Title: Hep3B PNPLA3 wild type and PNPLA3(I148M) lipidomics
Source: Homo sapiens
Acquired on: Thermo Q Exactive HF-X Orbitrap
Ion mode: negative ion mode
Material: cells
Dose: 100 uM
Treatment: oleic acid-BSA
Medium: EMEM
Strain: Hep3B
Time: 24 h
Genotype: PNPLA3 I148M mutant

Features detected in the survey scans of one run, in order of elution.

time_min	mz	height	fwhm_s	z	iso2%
19.23	236.105	7.7e4	67	-	-
19.23	471.404	7.5e4	17	-	-
19.23	1007.898	3.8e4	43	-	-
19.23	242.995	3.6e4	4	-	-
19.25	1609.951	7.2e4	12	1	50
19.25	329.233	4.3e4	20	-	-
19.25	226.911	4.3e4	41	-	-
19.25	653.609	4.2e4	19	-	-
19.28	708.689	5.7e4	4	-	-
19.28	1677.939	5.2e4	8	1	-
19.28	506.982	4.0e4	54	-	-
19.29	1541.964	1.3e5	10	1	-
19.29	1456.008	9.1e4	12	-	-
19.29	862.686	5.0e4	6	1	-
19.31	566.560	9.7e4	89	-	-
19.31	1294.125	6.6e4	4	1	-
19.31	288.140	5.7e4	96	-	-
19.31	625.577	4.8e4	35	-	-
19.31	462.323	4.7e4	47	-	-
19.31	1387.963	4.6e4	10	1	-
19.31	1436.970	3.9e4	8	-	-
19.33	716.617	5.6e4	13	-	-
19.33	553.502	3.6e4	32	-	-
19.35	1413.980	1.5e5	12	1	42
19.35	249.035	6.9e4	5	-	-
19.35	248.980	4.0e4	22	-	-
19.37	650.654	4.6e4	57	-	-
19.37	581.138	4.0e4	36	-	-
19.38	248.885	9.4e4	6	-	-
19.38	582.531	4.6e4	61	-	-
19.38	1461.978	4.5e4	9	-	-
19.40	1439.997	2.2e5	9	1	53
19.40	1479.014	1.9e5	24	-	-
19.40	1463.989	4.2e4	8	-	-
19.40	761.605	3.8e4	28	-	-
19.41	248.941	5.7e4	13	-	-
19.41	1502.005	5.4e4	12	-	-
19.41	216.981	5.1e4	60	-	-
19.41	540.905	4.0e4	6	-	-
19.41	587.472	3.9e4	51	-	-
19.42	385.939	1.5e5	11	-	-
19.42	656.885	7.8e4	10	-	-
19.42	582.881	6.7e4	16	-	-
19.42	556.881	5.0e4	11	-	-
19.42	298.957	4.7e4	12	-	-
19.42	368.890	4.3e4	15	-	-
19.42	336.942	4.0e4	8	-	-
19.42	606.948	4.0e4	13	-	-
19.42	848.771	4.0e4	5	-	-
19.42	372.902	3.8e4	9	-	-
19.44	504.937	1.3e5	9	-	-
19.44	248.975	1.3e5	7	-	-
19.44	248.948	1.2e5	14	-	-
19.44	248.980	5.6e4	8	-	-
19.44	822.757	5.4e4	3	1	-
19.44	273.980	4.3e4	15	-	-
19.44	604.872	4.0e4	28	-	-
19.44	410.952	3.7e4	10	-	-
19.44	651.630	3.7e4	29	-	-
19.45	249.032	1.4e5	12	-	-
19.45	536.884	9.6e4	12	-	-
19.45	1466.009	6.3e4	8	1	-
19.45	221.154	5.9e4	86	-	-
19.45	364.880	5.5e4	12	-	-
19.45	1013.827	5.5e4	25	-	-
19.45	624.868	5.0e4	10	-	-
19.45	623.599	4.6e4	69	-	-
19.45	404.929	4.5e4	8	-	-
19.45	488.894	4.2e4	8	-	-
19.45	317.951	3.8e4	12	-	-
19.47	294.951	2.1e5	136	1	-
19.47	498.917	3.7e4	11	-	-
19.48	1375.964	9.6e4	12	1	44
19.48	723.686	4.4e4	21	-	-
19.50	611.562	2.0e5	43	-	-
19.50	541.484	1.1e5	91	-	-
19.50	1592.377	7.7e4	5	1	57
19.50	975.909	5.4e4	7	-	-
19.53	584.533	1.3e5	66	-	-
19.53	798.607	1.1e5	9	1	-
19.53	777.634	4.1e4	9	-	-
19.54	995.877	1.8e5	5	1	30
19.54	1424.966	1.2e5	14	-	-
19.54	667.624	8.4e4	39	-	-
19.54	313.239	4.4e4	161	-	-
19.54	605.588	4.0e4	19	-	-
19.56	1517.964	1.1e5	12	1	45
19.56	485.420	1.1e5	70	-	-
19.56	1585.953	6.4e4	11	1	56
19.56	861.593	3.9e4	7	-	-
19.57	713.495	1.3e5	8	2	-
19.57	280.898	6.1e4	23	-	-
19.57	369.337	3.7e4	61	-	-
19.59	583.530	2.8e5	91	-	-
19.59	528.470	2.0e5	49	-	-
19.59	513.452	1.2e5	87	1	-
19.59	1294.126	4.8e4	5	1	-
19.59	443.373	4.1e4	7	-	-
19.60	1475.993	3.3e5	11	1	75
19.60	214.371	5.1e4	4	-	-
19.60	1014.831	4.4e4	22	-	-
19.60	525.471	4.3e4	82	-	-
19.60	1680.956	3.7e4	6	-	-
19.62	727.005	1.1e5	11	2	-
19.62	1543.981	1.0e5	9	1	46
19.62	1491.955	5.8e4	12	-	-
19.62	229.144	4.2e4	14	-	-
19.63	229.906	8.7e4	90	-	-
19.63	1611.963	6.2e4	8	1	82
19.63	529.472	4.2e4	22	-	-
19.63	714.499	4.0e4	11	-	-
19.65	372.902	5.2e4	19	-	-
19.66	726.503	9.7e4	11	1	-
19.66	224.880	8.5e4	22	-	-
19.66	213.911	6.9e4	28	-	-
19.66	243.160	4.6e4	42	-	-
19.66	510.881	4.4e4	27	-	-
19.67	333.938	7.8e4	32	-	-
19.67	248.714	4.7e4	12	-	-
19.67	230.986	4.2e4	16	-	-
19.67	330.036	3.9e4	15	-	-
19.69	248.890	2.0e5	14	-	-
19.69	848.772	1.8e5	4	1	-
19.69	430.069	1.1e5	52	-	-
19.69	580.576	8.3e4	74	-	-
19.69	387.102	5.6e4	23	-	-
19.69	249.206	4.5e4	5	-	-
19.69	401.925	3.7e4	6	-	-
19.70	239.129	3.9e4	65	-	-
19.70	299.026	3.9e4	14	-	-
19.72	1481.030	1.2e5	9	1	-
19.72	250.108	1.1e5	15	-	-
19.72	247.820	9.4e4	16	-	-
19.72	298.957	7.0e4	13	-	-
19.72	873.719	6.3e4	8	-	-
19.72	506.982	4.5e4	33	-	-
19.72	265.951	4.1e4	7	-	-
19.72	944.734	4.0e4	10	-	-
19.72	240.928	3.7e4	35	-	-
19.73	1415.996	8.0e4	8	1	44
19.73	651.631	4.0e4	7	-	-
19.75	378.918	3.3e5	34	1	-
19.75	348.954	1.4e5	34	-	-
19.75	218.878	7.5e4	39	-	-
19.75	248.993	7.5e4	34	-	-
19.75	288.936	6.1e4	13	-	-
19.75	394.892	5.3e4	27	-	-
19.75	464.955	5.0e4	30	-	-
19.75	440.889	4.0e4	20	-	-
19.75	265.148	3.8e4	93	-	-
19.76	248.945	2.7e5	35	-	-
19.76	1442.012	1.4e5	11	1	45
19.76	304.914	9.9e4	14	-	-
19.76	248.932	8.2e4	7	-	-
19.76	268.954	4.3e4	10	-	-
19.76	472.917	4.2e4	25	-	-
19.78	362.941	1.4e5	62	-	-
19.78	949.751	1.3e5	5	1	-
19.78	328.904	6.8e4	11	-	-
19.78	430.929	5.7e4	23	-	-
19.79	334.997	1.5e5	18	-	-
19.79	332.922	1.3e5	33	-	-
19.79	248.980	1.0e5	16	-	-
19.79	317.965	3.7e4	30	-	-
19.81	248.936	1.1e5	11	-	-
19.81	923.735	9.6e4	4	-	-
19.81	368.890	5.6e4	21	-	-
19.81	271.228	5.6e4	76	-	-
19.81	308.916	4.9e4	30	-	-
19.81	1468.025	4.6e4	6	1	-
19.81	522.914	4.6e4	14	-	-
19.81	302.828	3.7e4	16	-	-
19.82	1294.127	9.1e4	5	1	54
19.82	396.968	4.8e4	30	-	-
19.82	328.980	4.6e4	30	-	-
19.82	223.028	4.0e4	55	-	-
19.82	376.904	4.0e4	20	-	-
19.82	488.893	3.9e4	18	-	-
19.84	446.906	2.0e5	21	-	-
19.84	400.909	1.5e5	31	-	-
19.84	238.932	1.4e5	22	-	-
19.84	514.454	5.4e4	24	-	-
19.84	273.981	5.0e4	30	-	-
19.84	462.880	4.7e4	20	-	-
19.84	367.961	4.3e4	24	-	-
19.84	311.935	4.1e4	5	-	-
19.84	539.505	4.0e4	23	-	-
19.85	536.884	1.4e5	9	-	-
19.85	470.972	1.0e5	21	-	-
19.85	668.627	5.3e4	48	-	-
19.85	510.882	5.3e4	6	-	-
19.85	401.926	4.9e4	10	-	-
19.85	300.902	4.4e4	22	-	-
19.85	436.877	4.2e4	20	-	-
19.85	410.952	4.0e4	6	-	-
19.85	582.531	3.8e4	31	-	-
19.85	352.988	3.7e4	5	-	-
19.87	504.937	1.9e5	9	-	-
19.87	402.985	1.2e5	21	-	-
19.87	514.893	1.2e5	22	-	-
19.87	656.885	9.1e4	7	-	-
19.87	525.471	4.0e4	23	-	-
19.88	814.602	1.1e5	9	-	-
19.88	374.907	9.6e4	20	-	-
19.88	468.897	8.8e4	21	-	-
19.88	296.893	8.7e4	10	-	-
19.88	859.587	5.2e4	5	1	-
19.88	719.586	4.1e4	6	-	-
19.88	203.941	3.6e4	10	-	-
19.90	588.898	8.9e4	8	-	-
19.90	569.515	8.4e4	77	-	-
19.90	793.630	6.1e4	8	-	-
19.90	798.606	5.9e4	9	-	-
19.90	715.613	5.3e4	7	-	-
19.90	1519.979	4.2e4	14	-	-
19.91	612.564	1.0e5	22	-	-
19.91	695.655	6.1e4	31	-	-
19.91	226.911	4.9e4	23	-	-
19.91	737.581	4.6e4	9	-	-
19.91	1613.982	4.4e4	12	-	-
19.91	326.188	4.3e4	96	-	-
19.93	1478.009	2.7e5	12	1	-
19.93	593.588	2.0e5	98	-	-
19.93	639.593	1.3e5	22	-	-
19.93	1545.997	1.0e5	13	1	-
19.93	214.368	9.9e4	55	-	-
19.93	412.388	4.4e4	10	-	-
19.93	203.929	4.4e4	51	-	-
19.93	585.534	3.8e4	9	-	-
19.94	249.031	2.3e5	16	-	-
19.94	1403.995	2.3e5	11	1	33
19.94	220.877	1.2e5	41	-	-
19.94	407.169	9.4e4	70	-	-
19.94	303.914	6.6e4	10	-	-
19.94	330.993	5.7e4	11	-	-
19.94	300.920	5.2e4	20	-	-
19.94	559.440	5.0e4	46	-	-
19.94	486.423	4.6e4	70	-	-
19.94	247.813	4.4e4	12	-	-
19.94	248.989	4.1e4	7	-	-
19.94	326.905	4.1e4	9	-	-
19.96	286.027	2.1e5	34	-	-
19.96	222.878	1.9e5	42	-	-
19.96	216.879	1.1e5	42	-	-
19.96	727.510	8.7e4	12	2	-
19.96	328.998	5.3e4	6	-	-
19.96	280.967	5.0e4	24	-	-
19.96	1456.923	4.6e4	10	-	-
19.96	290.866	4.2e4	26	-	-
19.96	513.433	3.7e4	7	-	-
19.97	249.036	2.1e5	18	-	-
19.97	1480.022	1.9e5	13	1	67
19.97	949.750	1.8e5	6	1	-
19.97	204.970	1.8e5	35	-	-
19.97	219.878	1.2e5	43	-	-
19.97	248.980	1.0e5	18	-	-
19.97	359.071	9.3e4	19	-	-
19.97	221.879	9.2e4	35	-	-
19.97	294.179	7.2e4	58	-	-
19.97	744.599	4.1e4	25	-	-
19.97	410.967	4.0e4	9	-	-
19.99	239.092	7.9e4	11	-	-
19.99	608.607	6.5e4	79	-	-
19.99	291.034	4.3e4	13	-	-
19.99	210.999	3.8e4	14	-	-
19.99	1007.897	3.7e4	16	-	-
20.00	250.964	3.5e5	36	-	-
20.00	657.474	4.3e4	6	-	-
20.02	244.985	1.4e5	442	-	-
20.02	207.088	7.6e4	9	-	-
20.02	723.686	4.5e4	23	-	-
20.02	248.713	4.1e4	13	-	-
20.02	230.986	4.0e4	20	-	-
20.02	287.866	3.9e4	7	-	-
20.03	607.604	1.5e5	93	-	-
20.03	683.656	4.4e4	15	-	-
20.03	458.392	4.3e4	10	-	-
20.03	651.630	3.9e4	23	-	-
20.03	241.996	3.8e4	13	-	-
20.05	248.885	1.3e5	16	-	-
20.05	797.603	9.0e4	8	-	-
20.05	442.894	7.0e4	7	-	-
20.05	231.985	5.2e4	31	-	-
20.05	737.581	4.9e4	7	-	-
20.06	813.598	1.4e5	8	-	-
20.06	582.881	6.4e4	6	-	-
20.06	1011.872	6.1e4	19	-	-
20.06	435.894	5.0e4	39	-	-
20.06	748.620	4.4e4	10	-	-
20.06	556.881	3.7e4	3	-	-
20.08	588.898	1.2e5	6	-	-
20.08	656.885	1.0e5	5	-	-
20.08	594.592	9.7e4	67	-	-
20.08	436.949	8.6e4	10	-	-
20.08	538.959	8.4e4	11	-	-
20.08	736.585	6.2e4	7	-	-
20.08	762.603	5.8e4	8	-	-
20.08	793.629	4.7e4	6	-	-
20.08	625.577	4.4e4	10	-	-
20.09	202.928	3.1e5	60	-	-
20.09	274.977	2.2e5	9	-	-
20.09	504.937	2.2e5	5	-	-
20.09	621.619	1.6e5	96	-	-
20.09	306.919	1.2e5	11	-	-
20.09	514.893	1.1e5	8	-	-
20.09	536.884	1.1e5	7	-	-
20.09	374.907	9.0e4	8	-	-
20.09	214.370	7.0e4	10	-	-
20.09	410.952	4.6e4	4	-	-
20.09	364.880	4.6e4	4	-	-
20.09	719.586	4.3e4	7	-	-
20.09	510.882	3.9e4	4	-	-
20.09	761.605	3.7e4	6	-	-
20.11	439.888	4.8e4	34	-	-
20.11	587.472	4.8e4	19	-	-
20.11	329.233	3.9e4	24	-	-
20.11	453.927	3.8e4	9	-	-
20.12	267.010	1.6e5	35	-	-
20.12	356.144	5.3e4	6	-	-
20.12	542.486	5.2e4	60	-	-
20.12	531.409	4.6e4	69	-	-
20.12	299.259	4.5e4	43	-	-
20.12	1444.027	4.4e4	8	1	-
20.12	265.951	3.9e4	10	-	-
20.12	302.831	3.9e4	7	-	-
20.14	942.850	8.8e4	4	1	-
20.14	357.011	7.2e4	19	-	-
20.14	371.901	6.4e4	7	-	-
20.14	373.050	4.4e4	20	-	-
20.14	243.947	4.2e4	49	-	-
20.15	260.916	4.3e4	10	-	-
20.15	210.969	4.1e4	47	-	-
20.17	1470.040	4.2e4	8	1	-
20.18	977.782	3.2e5	6	1	29
20.18	925.751	2.7e5	5	1	-
20.18	248.892	1.0e5	5	-	-
20.18	251.092	3.9e4	33	-	-
20.21	226.966	2.6e5	46	-	-
20.21	899.734	3.6e4	4	-	-
20.23	299.026	4.8e4	11	-	-
20.24	217.000	4.6e4	8	-	-
20.26	849.720	1.6e5	5	1	-
20.26	215.005	7.1e4	11	-	-
20.26	285.909	6.4e4	30	-	-
20.26	891.722	5.8e4	5	1	45
20.26	257.052	3.8e4	10	-	-
20.27	1003.798	1.7e5	5	1	33
20.27	336.942	1.0e5	20	-	-
20.29	211.097	6.8e4	82	-	-
20.30	977.782	2.8e5	5	1	24
20.30	225.007	1.1e5	11	-	-
20.30	239.903	3.9e4	72	-	-
20.32	228.963	4.7e4	53	-	-
20.35	248.890	2.3e5	6	-	-
20.35	248.948	2.3e5	21	-	-
20.35	248.989	8.4e4	21	-	-
20.35	1484.056	7.5e4	13	1	30
20.35	212.965	3.8e4	5	-	-
20.37	1460.046	4.3e4	6	-	-
20.37	291.034	3.9e4	21	-	-
20.38	499.436	2.6e5	22	-	-
20.38	332.922	1.2e5	21	-	-
20.38	407.169	8.0e4	21	-	-
20.38	705.714	5.5e4	24	-	-
20.38	372.902	5.3e4	20	-	-
20.38	723.686	4.8e4	16	-	-
20.38	426.404	4.7e4	32	-	-
20.38	440.889	4.3e4	6	-	-
20.38	956.865	4.1e4	3	-	-
20.38	371.045	3.9e4	21	-	-
20.38	328.980	3.8e4	21	-	-
20.39	583.531	2.1e5	21	1	-
20.39	953.782	2.0e5	4	1	28
20.39	504.937	1.3e5	18	-	-
20.39	348.954	1.3e5	21	-	-
20.39	609.558	8.6e4	18	-	-
20.39	612.564	8.3e4	21	-	-
20.39	457.388	7.7e4	22	-	-
20.39	430.069	7.6e4	22	-	-
20.39	514.893	7.5e4	18	-	-
20.39	569.514	6.3e4	22	-	-
20.39	298.957	5.7e4	19	-	-
20.39	710.650	5.7e4	22	-	-
20.39	1433.029	5.6e4	7	-	-
20.39	580.576	5.5e4	14	-	-
20.39	265.938	4.5e4	22	-	-
20.39	464.955	4.4e4	6	-	-
20.39	442.894	4.4e4	18	-	-
20.39	814.601	4.4e4	19	-	-
20.39	506.982	3.8e4	21	-	-
20.39	243.160	3.8e4	22	-	-
20.39	362.876	3.6e4	10	-	-
20.41	378.918	3.1e5	21	-	-
20.41	555.499	3.0e5	22	-	-
20.41	274.977	1.6e5	18	-	-
20.41	286.027	1.5e5	22	-	-
20.41	306.919	1.3e5	19	-	-
20.41	214.367	9.5e4	9	-	-
20.41	743.595	8.2e4	23	-	-
20.41	1459.044	8.2e4	11	-	-
